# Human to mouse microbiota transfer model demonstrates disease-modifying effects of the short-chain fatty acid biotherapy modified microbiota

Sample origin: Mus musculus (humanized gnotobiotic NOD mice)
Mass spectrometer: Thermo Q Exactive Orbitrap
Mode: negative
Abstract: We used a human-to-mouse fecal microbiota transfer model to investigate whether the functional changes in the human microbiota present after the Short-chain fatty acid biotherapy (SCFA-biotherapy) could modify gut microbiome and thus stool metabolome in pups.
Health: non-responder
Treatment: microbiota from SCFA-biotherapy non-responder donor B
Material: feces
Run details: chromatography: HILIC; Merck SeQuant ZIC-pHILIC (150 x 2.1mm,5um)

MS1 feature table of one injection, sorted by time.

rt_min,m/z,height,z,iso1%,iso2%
5.73,296.1135,2.8e5,-,-,-
5.73,467.1930,2.7e5,-,-,-
5.73,353.1717,2.6e5,-,-,-
5.75,288.1550,8.0e5,-,-,-
5.75,151.0398,6.3e5,-,-,-
5.75,259.0823,6.0e5,-,-,-
5.75,318.1666,5.2e5,-,-,-
5.75,235.1087,5.0e5,-,-,-
5.75,202.1278,3.9e5,-,-,-
5.78,281.1266,4.6e5,-,-,-
5.78,124.0402,2.8e5,-,-,-
5.79,270.0699,2.1e6,-,-,-
5.79,284.0772,2.8e5,-,-,-
5.81,106.0409,3.7e5,-,-,-
5.82,265.0917,6.1e5,-,-,-
5.82,345.1349,2.5e5,-,-,-
5.84,315.1671,3.0e5,-,-,-
5.84,116.0504,2.9e5,-,-,-
5.84,283.0629,2.6e5,-,-,-
5.87,269.0458,1.9e6,-,-,-
5.89,240.0596,2.7e5,-,-,-
5.90,166.0542,1.2e6,-,-,-
5.90,343.1020,2.8e5,-,-,-
5.90,465.3034,2.5e5,-,-,-
5.90,317.0872,2.5e5,-,-,-
5.92,215.0482,1.9e6,-,-,-
5.92,267.0297,1.6e6,-,-,-
5.92,137.0606,5.2e5,-,-,-
5.93,176.0383,2.7e5,-,-,-
5.95,305.0435,3.7e5,-,-,-
5.96,416.1904,5.1e5,-,-,-
5.98,102.0640,6.4e5,-,-,-
5.98,310.0925,5.4e5,-,-,-
6.04,144.0453,5.2e5,-,-,-
6.08,243.1240,8.8e5,-,-,-
6.14,188.0926,3.8e5,-,-,-
6.16,144.9753,1.0e6,-,-,-
6.16,87.0449,6.3e5,-,-,-
6.17,100.9855,2.2e6,-,-,-
6.20,258.1440,3.8e5,-,-,-
6.20,332.0617,2.7e5,-,-,-
6.23,106.0409,4.5e5,-,-,-
6.25,94.9804,1.4e6,-,-,-
6.33,87.0449,8.9e5,-,-,-
6.42,94.9804,1.4e6,-,-,-
6.42,565.2832,8.6e5,-,-,-
6.46,115.0763,3.4e5,-,-,-
6.49,163.0398,5.0e5,-,-,-
6.51,94.9804,1.3e6,-,-,-
6.51,106.0409,8.5e5,-,-,-
6.53,566.2865,3.2e5,-,-,-
6.54,116.9070,3.3e5,-,-,-
6.54,482.2517,2.9e5,-,-,-
6.57,229.1552,4.1e5,-,-,-
6.57,289.1115,2.6e5,-,-,-
6.60,94.9804,1.5e6,-,-,-
6.60,184.9677,4.4e5,-,-,-
6.60,263.0703,2.7e5,-,-,-
6.63,256.0648,3.8e5,-,-,-
6.68,353.0503,3.2e5,-,-,-
6.71,217.1192,4.3e5,-,-,-
6.74,94.9804,1.4e6,-,-,-
6.79,311.2226,2.8e5,-,-,-
6.82,155.1076,3.3e5,-,-,-
6.83,122.9674,4.7e5,-,-,-
6.88,108.9961,4.5e5,-,-,-
6.94,106.0409,2.4e6,-,-,-
6.99,188.9391,4.7e5,-,-,-
7.11,135.9708,1.1e6,-,-,-
7.16,94.9805,1.5e6,-,-,-
7.16,166.9572,3.8e5,-,-,-
7.16,150.9891,3.1e5,-,-,-
7.23,107.0361,4.9e5,-,-,-
7.34,94.9804,1.5e6,-,-,-
7.34,194.9968,2.7e5,-,-,-
7.39,316.1270,3.2e5,-,-,-
7.40,97.0405,3.4e5,-,-,-
7.40,221.1545,3.2e5,-,-,-
7.40,120.0565,3.1e5,-,-,-
7.42,143.1076,7.9e5,-,-,-
7.42,284.6470,7.4e5,-,-,-
7.42,294.1791,6.1e5,-,-,-
7.42,173.9974,4.8e5,-,-,-
7.42,192.0625,4.4e5,-,-,-
7.43,109.0405,6.3e5,-,-,-
7.43,324.1264,5.0e5,-,-,-
7.43,515.1218,3.3e5,-,-,-
7.43,132.0566,3.0e5,-,-,-
7.43,91.0300,3.0e5,-,-,-
7.43,157.0508,2.6e5,-,-,-
7.45,486.3301,5.5e5,-,-,-
7.45,130.9310,3.5e5,-,-,-
7.46,227.2014,1.7e6,-,-,-
7.46,393.0626,3.7e5,-,-,-
7.46,433.3318,2.8e5,-,-,-
7.46,339.0714,2.8e5,-,-,-
7.48,583.2919,2.7e5,-,-,-
7.49,171.1388,3.5e5,-,-,-
7.51,409.0592,2.7e6,-,-,-
7.51,112.9854,6.3e5,-,-,-
7.51,378.2002,6.2e5,-,-,-
7.51,376.9966,5.9e5,-,-,-
7.51,204.0258,5.4e5,-,-,-
7.51,500.3093,4.7e5,-,-,-
7.52,410.2886,7.8e5,-,-,-
7.52,345.0977,7.6e5,-,-,-
7.52,569.3022,6.6e5,-,-,-
7.52,129.0918,6.3e5,-,-,-
7.52,815.5661,6.2e5,-,-,-
7.52,446.1555,6.0e5,-,-,-
7.52,622.2684,6.0e5,-,-,-
7.52,259.0460,5.5e5,-,-,-
7.52,276.1386,5.4e5,-,-,-
7.52,91.0219,4.9e5,-,-,-
7.52,164.0352,4.7e5,-,-,-
7.52,155.0347,4.1e5,-,-,-
7.54,611.2557,2.5e6,1,40,-
7.54,116.9344,1.5e6,-,-,-
7.54,273.1706,1.2e6,-,-,-
7.54,298.6345,1.2e6,-,-,-
7.54,471.2412,1.1e6,-,-,-
7.54,234.1091,1.1e6,-,-,-
7.54,349.1401,1.0e6,-,-,-
7.54,465.3206,1.0e6,-,-,-
7.54,330.2033,9.5e5,-,-,-
7.54,403.2005,9.1e5,-,-,-
7.54,181.9916,8.7e5,-,-,-
7.54,497.1453,7.9e5,-,-,-
7.54,232.0593,7.7e5,-,-,-
7.54,331.0822,7.3e5,-,-,-
7.54,285.1127,6.5e5,-,-,-
7.54,409.1891,6.3e5,-,-,-
7.54,387.1529,5.6e5,-,-,-
7.54,373.1317,5.1e5,-,-,-
7.54,87.6725,5.0e5,-,-,-
7.55,485.3264,1.6e6,-,-,-
7.55,123.9019,1.5e6,-,-,-
7.55,259.1623,1.2e6,-,-,-
7.55,164.1130,1.2e6,-,-,-
7.55,271.0601,1.1e6,-,-,-
7.55,531.2979,1.0e6,-,-,-
7.55,941.5062,8.4e5,-,-,-
7.55,269.1024,6.3e5,-,-,-
7.55,265.0378,5.4e5,-,-,-
7.55,123.0450,5.2e5,-,-,-
7.55,220.0620,5.1e5,-,-,-
7.55,299.0563,4.7e5,-,-,-
7.55,581.3276,4.4e5,-,-,-
7.57,392.0980,7.2e5,-,-,-
7.57,336.0721,6.4e5,-,-,-
7.57,407.2071,6.3e5,-,-,-
7.57,320.2279,6.1e5,-,-,-
7.58,154.0872,1.2e6,-,-,-
7.58,125.8996,8.6e5,-,-,-
7.60,383.0798,2.1e6,-,-,-
7.60,243.1710,1.1e6,-,-,-
7.61,151.0581,2.6e6,-,-,-
7.61,318.0664,2.5e6,-,-,-
7.61,393.0824,2.4e6,-,-,-
7.61,640.1586,2.1e6,-,-,-
7.61,265.1445,2.1e6,-,-,-
7.61,141.0192,2.1e6,-,-,-
7.61,504.1779,2.0e6,-,-,-
7.61,251.1609,1.9e6,-,-,-
7.61,272.1358,1.9e6,-,-,-
7.61,170.0822,1.8e6,-,-,-
7.61,289.0387,1.6e6,-,-,-
7.61,571.1815,1.5e6,-,-,-
7.61,155.0350,1.4e6,-,-,-
7.61,295.0819,1.4e6,-,-,-
7.61,215.0928,1.3e6,-,-,-
7.61,115.0763,1.1e6,-,-,-
7.61,352.1037,1.1e6,-,-,-
7.61,359.0770,1.1e6,-,-,-
7.63,541.1721,2.5e6,-,-,-
7.63,277.1224,2.4e6,-,-,-
7.63,493.1609,2.3e6,-,-,-
7.63,164.0479,2.3e6,-,-,-
7.63,233.0929,2.0e6,-,-,-
7.63,365.2325,2.0e6,-,-,-
7.63,150.9893,2.0e6,-,-,-
7.63,411.2379,1.9e6,-,-,-
7.63,227.0929,1.8e6,-,-,-
7.63,227.1395,1.7e6,-,-,-
7.63,243.1592,1.4e6,-,-,-
7.63,230.0667,1.4e6,-,-,-
7.63,350.0883,1.4e6,-,-,-
7.63,244.0828,1.4e6,-,-,-
7.63,367.1016,1.3e6,-,-,-
7.63,436.2825,1.2e6,-,-,-
7.64,345.0976,2.7e6,-,-,-
7.64,131.0712,2.7e6,-,-,-
7.64,183.0774,2.6e6,-,-,-
7.64,213.0768,2.6e6,-,-,-
7.64,256.0646,2.5e6,-,-,-
7.64,321.1097,2.5e6,-,-,-
7.64,334.0934,2.4e6,-,-,-
7.64,581.2781,2.4e6,-,-,-
7.64,139.0399,2.4e6,-,-,-
7.64,317.1382,2.4e6,-,-,-
7.64,186.0228,2.4e6,-,-,-
7.64,511.1598,2.4e6,-,-,-
7.64,499.3052,2.3e6,-,-,-
7.64,192.0662,2.3e6,-,-,-
7.64,237.0404,2.3e6,-,-,-
7.64,255.0873,2.2e6,-,-,-
7.64,364.1863,2.2e6,-,-,-
7.64,213.0406,2.2e6,-,-,-
7.64,178.0409,2.2e6,-,-,-
7.64,145.0505,2.2e6,-,-,-
7.64,378.1191,2.2e6,-,-,-
7.64,214.0722,2.1e6,-,-,-
7.64,279.1353,2.0e6,-,-,-
7.64,515.2995,2.0e6,-,-,-
7.64,294.1476,2.0e6,-,-,-
7.64,341.0871,2.0e6,-,-,-
7.64,137.0243,1.9e6,-,-,-
7.64,153.0557,1.9e6,-,-,-
7.64,475.1290,1.8e6,-,-,-
7.64,280.0829,1.8e6,-,-,-
7.64,302.0881,1.8e6,-,-,-
7.64,367.2485,1.8e6,-,-,-
7.64,389.1633,1.8e6,-,-,-
7.64,299.0752,1.7e6,-,-,-
7.64,246.0985,1.7e6,-,-,-
7.64,350.1722,1.7e6,-,-,-
7.64,353.0875,1.7e6,-,-,-
7.64,306.0983,1.7e6,-,-,-
7.64,155.1076,1.7e6,-,-,-
7.64,123.0450,1.7e6,-,-,-
7.64,208.0615,1.7e6,-,-,-
7.64,242.0666,1.6e6,-,-,-
7.64,514.1784,1.6e6,-,-,-
7.64,235.1522,1.5e6,-,-,-
7.64,273.0984,1.5e6,-,-,-
7.64,247.0815,1.5e6,-,-,-
7.64,255.1235,1.5e6,-,-,-
7.64,301.1068,1.4e6,-,-,-
7.64,248.0578,1.4e6,-,-,-
7.64,229.1190,1.4e6,-,-,-
7.64,394.1142,1.4e6,-,-,-
7.64,262.0725,1.4e6,-,-,-
7.64,162.0230,1.4e6,-,-,-
7.64,466.2923,1.4e6,-,-,-
7.64,203.0923,1.3e6,-,-,-
7.64,322.0926,1.3e6,-,-,-
7.64,195.0326,1.3e6,-,-,-
7.64,173.0819,1.2e6,-,-,-
7.64,204.0912,1.2e6,-,-,-
7.64,237.0771,1.2e6,-,-,-
7.64,143.0712,1.2e6,-,-,-
7.64,183.0661,1.2e6,-,-,-
7.64,92.0655,1.1e6,-,-,-
7.64,340.1038,1.1e6,-,-,-
7.66,320.0778,2.7e6,-,-,-
7.66,210.0770,2.7e6,-,-,-
7.66,379.2485,2.7e6,-,-,-
7.66,427.2334,2.7e6,-,-,-
7.66,450.2244,2.7e6,-,-,-
7.66,349.2015,2.6e6,-,-,-
7.66,295.1299,2.6e6,-,-,-
7.66,337.0925,2.5e6,-,-,-
7.66,269.0918,2.4e6,-,-,-
7.66,380.1822,2.3e6,-,-,-
7.66,254.1031,2.2e6,-,-,-
7.66,312.1086,2.1e6,-,-,-
7.66,256.0831,2.1e6,-,-,-
7.66,327.0994,2.1e6,-,-,-
7.66,280.0591,2.1e6,-,-,-
7.66,238.0718,2.1e6,-,-,-
7.66,217.1081,2.1e6,-,-,-
7.66,204.0327,2.1e6,-,-,-
7.66,275.0773,2.0e6,-,-,-
7.66,356.1827,2.0e6,-,-,-
7.66,315.1424,2.0e6,-,-,-
7.66,355.1022,2.0e6,-,-,-
7.66,124.0402,1.9e6,-,-,-
7.66,247.1186,1.9e6,-,-,-
7.66,236.0566,1.9e6,-,-,-
7.66,166.0509,1.9e6,-,-,-
7.66,223.1087,1.8e6,-,-,-
7.66,245.1145,1.8e6,-,-,-
7.66,339.1558,1.8e6,-,-,-
7.66,354.1189,1.8e6,-,-,-
7.66,254.0668,1.7e6,-,-,-
7.66,225.1128,1.7e6,-,-,-
7.66,366.1184,1.7e6,-,-,-
7.66,235.0277,1.7e6,-,-,-
7.66,401.2180,1.7e6,-,-,-
7.66,281.0662,1.7e6,-,-,-
7.66,458.2751,1.6e6,-,-,-
7.66,320.1345,1.6e6,-,-,-
7.66,234.0773,1.6e6,-,-,-
7.66,200.0565,1.6e6,-,-,-
7.66,284.0778,1.6e6,-,-,-
7.66,126.0559,1.6e6,-,-,-
7.66,197.0927,1.5e6,-,-,-
7.66,182.0458,1.5e6,-,-,-
7.66,399.1672,1.5e6,-,-,-
7.66,354.0647,1.4e6,-,-,-
7.66,261.1134,1.4e6,-,-,-
7.66,351.1809,1.4e6,-,-,-
7.66,183.0297,1.4e6,-,-,-
7.66,159.0298,1.4e6,-,-,-
7.66,245.1030,1.4e6,-,-,-
7.66,229.1447,1.3e6,-,-,-
7.66,189.0315,1.3e6,-,-,-
7.66,153.0669,1.3e6,-,-,-
7.66,375.1084,1.3e6,-,-,-
7.66,259.1185,1.3e6,-,-,-
7.66,236.0920,1.2e6,-,-,-
7.66,375.2007,1.1e6,-,-,-
7.66,280.1182,1.0e6,-,-,-
7.66,279.1222,1.0e6,-,-,-
7.67,253.0715,2.6e6,-,-,-
7.67,455.2027,2.6e6,-,-,-
7.67,156.0665,2.6e6,-,-,-
7.67,225.0404,2.5e6,-,-,-
7.67,413.1118,2.4e6,-,-,-
7.67,296.1137,2.4e6,-,-,-
7.67,289.1659,2.3e6,-,-,-
7.67,198.0778,2.3e6,-,-,-
7.67,289.0632,2.2e6,2,51,-
7.67,229.1081,2.1e6,-,-,-
7.67,212.0562,2.1e6,-,-,-
7.67,421.1594,2.0e6,-,-,-
7.67,179.0535,2.0e6,-,-,-
7.67,313.0927,1.9e6,-,-,-
7.67,278.1030,1.9e6,-,-,-
7.67,305.0879,1.9e6,-,-,-
7.67,217.0717,1.9e6,-,-,-
7.67,203.0832,1.8e6,-,-,-
7.67,246.0772,1.7e6,-,-,-
7.67,180.0666,1.7e6,-,-,-
7.67,351.2171,1.7e6,-,-,-
7.67,311.0770,1.6e6,-,-,-
7.67,389.1246,1.6e6,-,-,-
7.67,371.0973,1.5e6,-,-,-
7.67,138.0195,1.5e6,-,-,-
7.67,365.1359,1.4e6,-,-,-
7.67,167.0348,1.4e6,-,-,-
7.67,230.1031,1.4e6,-,-,-
7.67,216.0778,1.4e6,-,-,-
7.67,266.1263,1.4e6,-,-,-
7.67,189.0768,1.3e6,-,-,-
7.67,235.0819,1.2e6,-,-,-
7.67,308.1139,1.2e6,-,-,-
7.67,368.1341,1.1e6,-,-,-
7.67,249.0548,9.3e5,-,-,-
7.67,329.0868,8.7e5,-,-,-
7.69,233.0666,2.7e6,-,-,-
7.69,144.0665,2.6e6,-,-,-
7.69,261.0877,2.3e6,-,-,-
7.69,220.0620,1.8e6,-,-,-
7.69,222.0773,1.8e6,-,-,-
7.69,228.0875,1.8e6,-,-,-
7.69,250.0722,1.8e6,-,-,-
7.69,210.0880,1.3e6,-,-,-
7.69,315.1076,9.6e5,-,-,-
7.70,114.0558,2.6e6,-,-,-
7.70,179.0019,2.2e6,-,-,-
7.70,231.0511,2.0e6,-,-,-
7.70,152.9861,1.9e6,-,-,-
7.70,277.0715,1.8e6,-,-,-
7.70,171.0298,1.7e6,-,-,-
7.70,417.0820,1.4e6,-,-,-
7.70,362.1359,1.3e6,-,-,-
7.70,200.0927,1.2e6,-,-,-
7.70,550.2403,9.3e5,-,-,-
7.72,114.9361,7.3e5,-,-,-
7.73,217.0353,9.9e5,-,-,-
7.73,246.1343,9.3e5,-,-,-
7.73,328.1516,6.4e5,-,-,-
7.73,343.1968,6.1e5,-,-,-
7.75,580.1371,5.9e5,-,-,-
7.76,509.2175,1.1e6,-,-,-
7.76,283.2643,6.7e5,-,-,-
7.78,459.1290,5.2e5,-,-,-
7.78,387.1289,5.0e5,-,-,-
7.79,147.0662,1.7e6,-,-,-
7.79,579.1341,1.5e6,-,-,-
7.79,265.1075,1.1e6,-,-,-
7.79,205.0347,5.7e5,-,-,-
7.79,334.0930,3.5e5,-,-,-
7.81,205.0714,1.9e6,-,-,-
7.81,249.0879,1.2e6,-,-,-
7.81,436.2081,7.9e5,-,-,-
7.81,218.0669,7.4e5,-,-,-
7.81,380.0982,7.4e5,-,-,-
7.81,443.1669,7.0e5,-,-,-
7.81,245.0583,6.1e5,-,-,-
7.81,257.1022,3.4e5,-,-,-
7.82,256.2362,5.4e5,-,-,-
7.82,292.1299,4.3e5,-,-,-
7.82,274.0769,4.3e5,-,-,-
7.82,360.1087,3.5e5,-,-,-
7.82,373.1117,3.2e5,-,-,-
7.84,256.0938,2.6e6,-,-,-
7.84,251.1027,2.6e6,-,-,-
7.84,241.2171,8.1e5,-,-,-
